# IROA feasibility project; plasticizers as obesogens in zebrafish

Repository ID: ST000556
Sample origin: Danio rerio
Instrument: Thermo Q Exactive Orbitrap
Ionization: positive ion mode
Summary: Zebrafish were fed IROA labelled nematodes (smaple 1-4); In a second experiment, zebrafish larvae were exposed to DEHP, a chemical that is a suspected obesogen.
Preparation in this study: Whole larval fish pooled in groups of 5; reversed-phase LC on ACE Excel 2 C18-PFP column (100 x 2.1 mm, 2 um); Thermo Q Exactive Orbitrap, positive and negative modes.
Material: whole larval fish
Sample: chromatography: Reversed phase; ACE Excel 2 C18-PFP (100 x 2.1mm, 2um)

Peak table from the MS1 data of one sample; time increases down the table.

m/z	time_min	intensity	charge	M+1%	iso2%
209.154	10.64	9.8e4	1	15	-
104.532	10.64	4.9e4	-	-	-
249.146	10.64	4.2e4	-	-	-
153.091	10.64	5.4e4	-	-	-
203.127	10.64	4.2e4	-	-	-
102.006	10.65	9.6e4	-	-	-
83.037	10.65	4.3e4	-	-	-
89.507	10.65	1.3e5	-	-	-
109.042	10.65	5.4e4	-	-	-
98.984	10.66	1.0e5	-	-	-
155.143	10.66	4.3e4	-	-	-
82.022	10.67	1.7e5	-	-	-
601.187	10.67	6.4e4	1	27	-
83.517	10.67	6.8e4	-	-	-
385.183	10.67	5.0e4	1	20	-
237.087	10.68	1.2e5	1	12	-
215.127	10.69	5.5e4	-	-	-
90.506	10.69	6.2e4	-	-	-
149.059	10.69	6.8e4	-	-	-
73.532	10.69	6.0e4	-	-	-
90.505	10.70	6.5e4	-	-	-
214.180	10.70	4.8e4	-	-	-
99.014	10.70	4.4e4	-	-	-
82.019	10.71	4.8e4	-	-	-
193.974	10.71	5.7e4	-	-	-
381.187	10.72	5.3e4	1	18	-
199.180	10.72	1.4e5	1	13	-
327.141	10.73	8.2e4	1	16	-
236.161	10.73	5.0e4	-	-	-
245.165	10.73	4.1e4	1	21	-
295.152	10.74	4.8e4	-	-	-
102.007	10.74	9.2e4	-	-	-
558.418	10.74	8.6e4	1	33	-
201.148	10.75	6.1e4	-	-	-
83.037	10.76	4.2e4	-	-	-
90.550	10.76	5.7e4	-	-	-
99.014	10.77	4.9e4	-	-	-
83.517	10.77	6.2e4	-	-	-
227.164	10.77	6.1e4	-	-	-
311.145	10.79	1.3e5	1	14	-
151.112	10.79	5.8e4	-	-	-
109.065	10.79	4.6e4	-	-	-
265.177	10.79	4.0e4	-	-	-
102.061	10.80	9.7e4	-	-	-
365.192	10.80	4.2e4	1	25	-
327.141	10.81	2.1e5	1	18	-
211.133	10.81	4.1e4	-	-	-
321.166	10.81	3.8e4	1	26	-
90.506	10.82	5.4e4	-	-	-
243.158	10.82	4.8e4	-	-	-
339.140	10.83	1.2e5	1	16	-
83.517	10.83	6.7e4	-	-	-
325.161	10.84	4.8e4	-	-	-
263.162	10.85	3.9e4	-	-	-
102.007	10.85	8.9e4	-	-	-
89.507	10.87	1.4e5	-	-	-
427.265	10.87	4.5e4	-	-	-
88.023	10.87	1.8e5	-	-	-
90.507	10.87	5.6e4	-	-	-
118.566	10.88	4.8e4	-	-	-
148.549	10.88	2.5e5	-	-	-
317.148	10.88	2.4e5	1	18	4
127.056	10.88	2.2e5	-	-	-
106.041	10.88	1.5e5	-	-	-
261.086	10.88	1.1e5	1	17	-
296.090	10.88	9.0e4	-	-	-
127.571	10.88	8.8e4	-	-	-
193.583	10.88	8.5e4	2	19	-
99.014	10.88	4.6e4	-	-	-
127.123	10.88	4.5e4	-	-	-
223.169	10.88	4.1e4	1	19	-
133.099	10.88	4.0e4	-	-	-
169.063	10.88	2.9e5	2	19	-
115.047	10.88	2.7e5	-	-	-
507.266	10.88	2.5e5	1	28	9
276.118	10.88	2.2e5	1	13	-
215.578	10.88	2.1e5	2	20	-
199.108	10.88	1.9e5	-	-	-
311.127	10.88	1.9e5	1	14	-
255.065	10.88	1.5e5	-	-	-
147.570	10.88	1.1e5	-	-	-
157.555	10.88	1.0e5	-	-	-
171.589	10.88	7.3e4	-	-	-
134.540	10.88	7.3e4	-	-	-
529.247	10.88	7.2e4	1	26	-
131.084	10.88	7.2e4	-	-	-
501.245	10.88	6.9e4	1	14	-
277.211	10.88	6.1e4	-	-	-
198.074	10.88	4.6e4	-	-	-
136.062	10.89	2.1e5	-	-	-
352.154	10.89	1.0e5	1	21	-
334.184	10.89	9.3e4	1	20	-
83.517	10.89	6.0e4	-	-	-
329.137	10.89	5.0e4	-	-	-
108.081	10.89	4.2e4	-	-	-
149.051	10.89	4.0e4	-	-	-
128.551	10.89	5.3e4	-	-	-
90.506	10.89	5.1e4	-	-	-
104.532	10.89	4.7e4	-	-	-
362.217	10.89	4.1e4	-	-	-
178.112	10.90	6.2e4	-	-	-
467.093	10.90	6.1e4	-	-	-
171.138	10.91	4.9e4	-	-	-
90.507	10.91	6.3e4	-	-	-
369.188	10.92	1.2e5	1	26	-
102.061	10.93	8.7e4	-	-	-
163.075	10.93	7.1e4	-	-	-
90.548	10.93	6.0e4	-	-	-
261.109	10.93	1.8e5	1	13	-
227.128	10.94	5.0e4	-	-	-
239.127	10.94	5.4e4	-	-	-
99.014	10.95	5.1e4	-	-	-
268.225	10.96	2.3e5	1	17	-
163.111	10.96	7.1e4	-	-	-
348.275	10.96	5.3e4	1	26	-
353.228	10.96	2.8e5	1	22	-
313.236	10.96	2.6e5	1	20	-
226.127	10.96	1.7e5	2	27	-
293.135	10.96	6.3e4	-	-	-
139.111	10.97	6.5e4	-	-	-
83.517	10.97	5.9e4	-	-	-
207.136	10.97	5.4e4	-	-	-
167.143	10.97	3.8e4	-	-	-
185.153	10.97	8.1e4	-	-	-
309.166	10.98	4.6e4	-	-	-
79.018	10.99	2.9e5	-	-	-
366.283	10.99	1.0e5	1	24	-
371.239	10.99	6.0e4	1	24	-
349.257	10.99	5.0e4	1	24	-
385.183	10.99	9.6e4	1	21	-
90.506	10.99	5.6e4	-	-	-
176.083	11.00	5.3e4	-	-	-
231.158	11.00	1.3e5	1	13	-
213.148	11.00	8.2e4	-	-	-
166.112	11.00	4.3e4	-	-	-
83.037	11.00	4.3e4	-	-	-
92.522	11.01	2.6e5	-	-	-
253.104	11.01	1.2e5	1	10	-
99.014	11.01	4.6e4	-	-	-
248.149	11.01	3.9e4	-	-	-
327.141	11.01	2.6e5	1	14	-
83.517	11.03	6.3e4	-	-	-
109.076	11.03	5.3e4	-	-	-
94.065	11.03	4.1e4	-	-	-
89.507	11.03	1.3e5	-	-	-
369.189	11.03	5.0e4	1	22	-
200.073	11.04	4.6e4	-	-	-
341.157	11.04	5.4e4	-	-	-
163.075	11.05	6.8e4	-	-	-
73.532	11.05	6.2e4	-	-	-
239.127	11.05	1.2e5	1	12	-
73.532	11.07	5.1e4	-	-	-
163.038	11.07	8.2e4	-	-	-
195.065	11.07	4.8e4	-	-	-
89.507	11.08	1.2e5	-	-	-
90.507	11.08	5.9e4	-	-	-
313.236	11.08	3.1e5	1	21	-
205.614	11.08	3.1e5	2	24	-
295.227	11.08	2.6e5	1	17	-
226.127	11.08	1.6e5	2	26	-
322.186	11.08	7.8e4	-	-	-
343.114	11.08	5.0e4	-	-	-
286.958	11.08	4.1e4	-	-	-
284.961	11.08	4.1e4	-	-	-
385.183	11.09	1.6e5	1	22	-
348.275	11.09	6.1e4	1	19	-
350.216	11.09	4.2e4	-	-	-
79.018	11.10	2.9e5	-	-	-
405.285	11.10	1.9e5	1	24	-
89.507	11.10	1.3e5	-	-	-
222.119	11.10	7.7e4	2	23	-
387.274	11.10	6.6e4	1	25	-
243.158	11.10	4.4e4	-	-	-
192.138	11.10	1.6e5	1	14	-
343.187	11.10	3.9e4	-	-	-
195.174	11.11	3.0e5	1	16	-
235.166	11.11	2.2e5	1	15	-
616.460	11.11	6.9e4	1	36	-
213.185	11.11	4.0e4	-	-	-
177.164	11.11	1.5e5	1	15	-
83.517	11.11	5.5e4	-	-	-
199.169	11.12	7.8e4	1	16	-
181.086	11.12	6.6e4	-	-	-
169.159	11.13	7.7e4	-	-	-
151.148	11.13	9.6e4	-	-	-
293.171	11.13	8.7e4	1	22	-
215.164	11.13	6.8e4	-	-	-
237.145	11.13	5.9e4	-	-	-
168.086	11.13	4.0e4	-	-	-
135.080	11.14	4.7e4	-	-	-
83.037	11.14	4.6e4	-	-	-
253.081	11.15	9.9e4	1	14	-
90.550	11.15	5.5e4	-	-	-
209.092	11.15	6.6e4	-	-	-
102.064	11.15	5.1e4	-	-	-
311.146	11.16	1.5e5	-	-	-
385.182	11.16	1.1e5	-	-	-
225.060	11.16	3.9e4	-	-	-
181.041	11.16	2.1e5	2	24	-
73.532	11.16	5.8e4	-	-	-
160.527	11.17	7.6e4	2	16	-
224.063	11.17	6.2e4	-	-	-
169.533	11.17	7.9e4	2	22	-
99.014	11.17	4.2e4	-	-	-
171.138	11.18	9.1e4	-	-	-
312.141	11.18	7.5e4	1	15	-
318.130	11.19	2.4e5	1	15	-
178.035	11.19	1.1e5	-	-	-
149.521	11.19	6.3e4	-	-	-
90.507	11.19	6.1e4	-	-	-
160.034	11.19	5.5e4	-	-	-
157.122	11.19	5.2e4	-	-	-
179.070	11.19	4.9e4	-	-	-
180.547	11.19	4.5e4	-	-	-
136.076	11.19	4.5e4	-	-	-
341.157	11.19	6.8e4	1	22	-
73.532	11.19	6.3e4	-	-	-
293.171	11.19	1.2e5	1	18	-
271.191	11.19	5.4e4	-	-	-
369.189	11.20	9.1e4	1	23	-
83.517	11.20	5.7e4	-	-	-
301.200	11.22	4.8e4	-	-	-
155.106	11.23	1.4e5	1	8	-
102.007	11.23	8.1e4	-	-	-
216.231	11.23	4.4e4	-	-	-
89.507	11.24	1.2e5	-	-	-
102.061	11.24	8.8e4	-	-	-
111.522	11.24	6.9e4	-	-	-
123.049	11.27	1.1e5	-	-	-
215.163	11.27	3.1e5	1	14	-
237.145	11.27	2.9e5	1	14	-
168.086	11.27	6.8e4	2	18	-
73.532	11.27	6.1e4	-	-	-
197.153	11.28	1.4e5	1	16	-
83.517	11.29	5.2e4	-	-	-
195.174	11.29	4.1e4	-	-	-
293.135	11.29	6.0e4	1	18	-
244.226	11.30	3.9e4	-	-	-
89.507	11.30	1.2e5	-	-	-
178.035	11.30	9.2e4	-	-	-
312.141	11.30	5.8e4	-	-	-
149.521	11.30	5.8e4	-	-	-
201.112	11.30	5.0e4	-	-	-
90.506	11.30	4.7e4	-	-	-
102.062	11.31	7.2e4	-	-	-
90.550	11.31	4.2e4	-	-	-
73.532	11.32	5.7e4	-	-	-
89.507	11.33	1.3e5	-	-	-
307.150	11.34	4.8e4	-	-	-
141.127	11.34	3.9e4	-	-	-
266.152	11.34	8.8e4	-	-	-
90.506	11.35	5.7e4	-	-	-
83.517	11.35	5.1e4	-	-	-
223.096	11.35	5.2e4	-	-	-
89.507	11.36	1.3e5	-	-	-
169.122	11.36	8.1e4	1	11	-
281.171	11.36	7.9e4	1	19	-
268.187	11.36	6.8e4	-	-	-
73.532	11.36	5.8e4	-	-	-
83.517	11.36	5.6e4	-	-	-
356.279	11.37	4.6e4	-	-	-
90.507	11.39	5.7e4	-	-	-
205.179	11.40	7.8e4	-	-	-
369.189	11.40	7.4e4	1	24	-
215.163	11.40	6.7e4	-	-	-
331.248	11.40	6.0e4	1	21	-
273.252	11.41	8.8e4	1	10	-
311.196	11.41	6.3e4	-	-	-
353.229	11.41	5.9e4	-	-	-
163.093	11.41	4.6e4	-	-	-
211.169	11.41	4.4e4	-	-	-
225.195	11.41	2.5e5	1	14	-
82.537	11.41	2.2e5	-	-	-
181.122	11.41	1.1e5	-	-	-
197.153	11.41	4.8e4	-	-	-
124.515	11.42	8.1e4	-	-	-
172.045	11.42	5.2e4	-	-	-
139.075	11.42	4.2e4	-	-	-
223.096	11.42	2.6e5	1	15	-
77.038	11.42	1.6e5	-	-	-
345.112	11.42	1.6e5	1	27	-
386.138	11.42	1.0e5	-	-	-
79.054	11.42	8.3e4	-	-	-
862.345	11.42	7.5e4	1	58	-
205.573	11.42	6.5e4	-	-	-
84.057	11.42	6.0e4	-	-	-
304.094	11.42	5.2e4	-	-	-
132.540	11.42	4.0e4	-	-	-
160.539	11.42	3.9e4	-	-	-
185.060	11.42	2.9e5	-	-	-
107.049	11.42	2.2e5	-	-	-
144.563	11.42	2.2e5	-	-	-
192.065	11.42	2.2e5	-	-	-
333.583	11.42	1.9e5	2	42	-
834.346	11.42	1.6e5	1	50	11
144.048	11.42	1.6e5	-	-	-
361.614	11.42	1.3e5	-	-	-
884.329	11.42	7.3e4	1	67	-
147.025	11.42	7.2e4	-	-	-
878.308	11.42	6.0e4	-	-	-
98.096	11.42	5.9e4	-	-	-
245.059	11.42	4.9e4	-	-	-
469.162	11.42	4.5e4	-	-	-
167.143	11.42	4.4e4	-	-	-
74.023	11.42	4.4e4	-	-	-
350.091	11.42	4.3e4	-	-	-
152.552	11.43	3.2e5	2	12	-
597.215	11.43	2.1e5	1	43	-
190.086	11.43	1.9e5	-	-	-
289.049	11.43	1.8e5	1	11	-
123.033	11.43	1.7e5	-	-	-
141.044	11.43	1.6e5	-	-	-
91.053	11.43	1.6e5	-	-	-
569.218	11.43	1.6e5	1	33	-
249.563	11.43	1.5e5	-	-	-
257.081	11.43	1.1e5	2	32	-
142.525	11.43	1.0e5	-	-	-
156.070	11.43	1.0e5	2	22	-
856.325	11.43	9.3e4	-	-	-
165.862	11.43	8.0e4	-	-	-
74.096	11.43	7.8e4	-	-	-
121.078	11.43	7.3e4	-	-	-
261.031	11.43	7.3e4	-	-	-
369.111	11.43	7.0e4	-	-	-
104.062	11.43	6.6e4	-	-	-
413.101	11.43	5.1e4	-	-	-
307.059	11.43	5.1e4	-	-	-
156.030	11.43	4.9e4	-	-	-
417.678	11.43	4.5e4	-	-	-
550.241	11.43	4.3e4	-	-	-
121.065	11.43	4.2e4	-	-	-
881.315	11.43	4.2e4	-	-	-
232.058	11.43	2.0e5	-	-	-
186.054	11.43	1.4e5	-	-	-
148.076	11.43	1.3e5	-	-	-
133.520	11.43	9.9e4	-	-	-
151.533	11.43	9.9e4	-	-	-
330.076	11.43	8.7e4	-	-	-
389.645	11.43	7.3e4	2	71	-
166.308	11.43	5.8e4	-	-	-
392.288	11.43	4.6e4	-	-	-
363.121	11.43	4.0e4	-	-	-
591.200	11.43	4.0e4	-	-	-
185.562	11.44	6.4e4	-	-	-
135.558	11.44	5.9e4	-	-	-
171.137	11.44	9.2e4	-	-	-
636.222	11.44	6.2e4	-	-	-
614.245	11.44	2.0e5	1	40	-
118.065	11.44	1.9e5	1	8	-
409.151	11.44	5.1e4	-	-	-
299.185	11.44	4.8e4	-	-	-
437.184	11.44	4.5e4	2	65	-
873.354	11.44	4.3e4	-	-	-
204.566	11.45	8.6e4	-	-	-
608.224	11.45	5.3e4	-	-	-
311.182	11.45	4.2e4	-	-	-
153.127	11.45	4.0e4	-	-	-
334.221	11.45	3.9e4	-	-	-
226.559	11.45	2.2e5	2	28	-
248.555	11.45	1.9e5	-	-	-
317.195	11.45	1.2e5	-	-	-
339.176	11.45	1.0e5	-	-	-
592.261	11.45	4.2e4	-	-	-
675.237	11.45	3.8e4	-	-	-
88.023	11.45	2.0e5	-	-	-
144.081	11.45	1.0e5	-	-	-
74.024	11.45	5.8e4	-	-	-
456.689	11.45	4.4e4	-	-	-
276.586	11.45	4.3e4	-	-	-
132.081	11.46	2.5e5	1	13	-
187.087	11.46	2.1e5	-	-	-
117.057	11.46	1.2e5	1	12	-
271.068	11.46	1.1e5	-	-	-
108.536	11.46	7.9e4	-	-	-
609.294	11.46	6.7e4	1	37	-
84.058	11.46	5.1e4	-	-	-
261.087	11.46	4.9e4	-	-	-
83.081	11.46	4.1e4	-	-	-
156.545	11.46	4.1e4	-	-	-
631.276	11.46	2.7e5	1	39	5
142.539	11.46	2.4e5	-	-	-
246.065	11.46	2.0e5	2	30	-
343.106	11.46	1.6e5	1	23	-
653.256	11.46	1.5e5	1	52	-
147.068	11.46	1.0e5	-	-	-
150.525	11.46	7.9e4	-	-	-
224.070	11.46	6.6e4	-	-	-
163.544	11.46	4.6e4	-	-	-
476.195	11.46	4.5e4	2	65	-
143.041	11.46	3.8e4	-	-	-
328.060	11.46	2.8e5	1	15	-
336.192	11.46	2.4e5	1	19	-
268.060	11.46	1.8e5	2	30	-
203.081	11.46	1.0e5	-	-	-
113.036	11.46	1.0e5	-	-	-
304.141	11.46	6.9e4	-	-	-
183.566	11.46	6.7e4	-	-	-
143.072	11.46	5.7e4	-	-	-
144.020	11.46	5.3e4	-	-	-
384.123	11.47	1.2e5	1	25	-
